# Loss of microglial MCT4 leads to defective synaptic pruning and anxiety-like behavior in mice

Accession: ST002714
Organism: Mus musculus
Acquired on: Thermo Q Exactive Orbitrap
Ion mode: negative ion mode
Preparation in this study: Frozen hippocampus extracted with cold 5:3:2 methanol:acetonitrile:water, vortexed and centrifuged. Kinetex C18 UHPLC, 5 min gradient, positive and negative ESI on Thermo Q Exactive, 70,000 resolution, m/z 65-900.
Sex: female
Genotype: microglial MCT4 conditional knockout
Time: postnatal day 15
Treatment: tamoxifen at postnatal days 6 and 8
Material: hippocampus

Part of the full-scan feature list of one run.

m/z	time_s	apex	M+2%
100.998	198	1.1e5	-
143.035	198	1.1e5	-
69.008	200	1.4e5	-
116.927	202	2.2e6	-
107.035	205	4.1e5	-
106.039	206	5.0e6	-
283.264	206	3.9e6	2
613.559	206	2.0e5	9
509.361	207	2.8e5	42
265.148	207	1.3e5	-
106.039	212	5.5e6	-
83.023	212	8.1e5	-
107.035	212	5.9e5	-
92.024	212	4.6e5	2
90.008	212	4.4e5	2
108.019	212	2.4e5	-
93.008	212	2.4e5	-
116.024	212	2.0e5	5
99.018	212	1.8e5	-
141.019	212	1.7e5	-
117.019	212	1.6e5	-
104.024	212	1.4e5	-
65.013	212	1.3e5	-
118.003	212	1.3e5	-
107.035	215	4.3e5	-
120.019	217	2.5e5	-
124.014	217	1.6e5	-
116.927	222	3.2e6	-
117.927	222	4.7e5	-
114.933	224	2.3e5	-
365.218	224	1.1e5	-
275.054	224	1.1e5	-
375.293	224	3.3e5	4
746.513	225	1.9e5	-
772.528	225	1.1e5	17
128.034	225	4.0e5	-
135.030	225	2.4e5	-
88.002	225	1.7e5	-
141.016	226	3.2e6	-
158.938	226	2.8e6	-
127.000	226	1.0e6	-
115.919	226	5.0e5	-
159.938	226	3.2e5	-
187.097	226	2.7e5	-
112.984	226	2.4e5	-
132.866	226	1.9e5	-
134.046	226	1.8e5	-
144.922	226	1.7e5	-
100.932	226	1.7e5	-
173.081	226	1.7e5	-
134.864	226	1.4e5	-
156.942	226	1.4e5	-
210.930	226	1.3e5	-
116.927	226	6.0e6	57
234.975	226	2.1e6	39
123.901	226	1.9e6	-
125.898	226	1.5e6	18
235.973	226	9.5e5	-
117.927	226	8.5e5	-
217.002	226	8.4e5	-
163.839	226	5.2e5	-
165.836	226	4.9e5	-
121.028	226	2.7e5	-
202.986	226	2.5e5	-
174.953	226	1.8e5	-
220.959	226	1.7e5	-
156.990	226	1.4e5	-
177.967	226	1.3e5	-
201.112	226	1.2e5	-
221.957	226	1.2e5	-
122.968	227	9.0e6	-
200.892	227	3.6e6	-
360.839	227	7.5e5	18
155.000	227	6.6e5	-
89.023	227	5.5e5	-
201.892	227	5.3e5	-
123.968	227	4.5e5	-
203.868	227	3.3e5	-
124.965	227	3.0e5	-
205.866	227	2.7e5	-
382.842	227	2.6e5	-
165.018	227	2.3e5	-
262.909	227	1.7e5	-
160.910	227	1.4e5	-
202.890	227	1.4e5	-
212.834	227	1.2e5	-
214.832	227	1.2e5	-
100.966	227	1.1e5	-
114.935	227	3.0e6	53
96.959	227	1.6e6	-
278.870	227	1.2e6	-
180.940	227	9.1e5	-
320.880	227	6.5e5	-
96.975	227	4.1e5	-
103.002	227	2.8e5	-
280.866	227	2.6e5	-
322.876	227	2.4e5	-
279.870	227	2.3e5	-
358.843	227	2.2e5	-
418.810	227	1.7e5	-
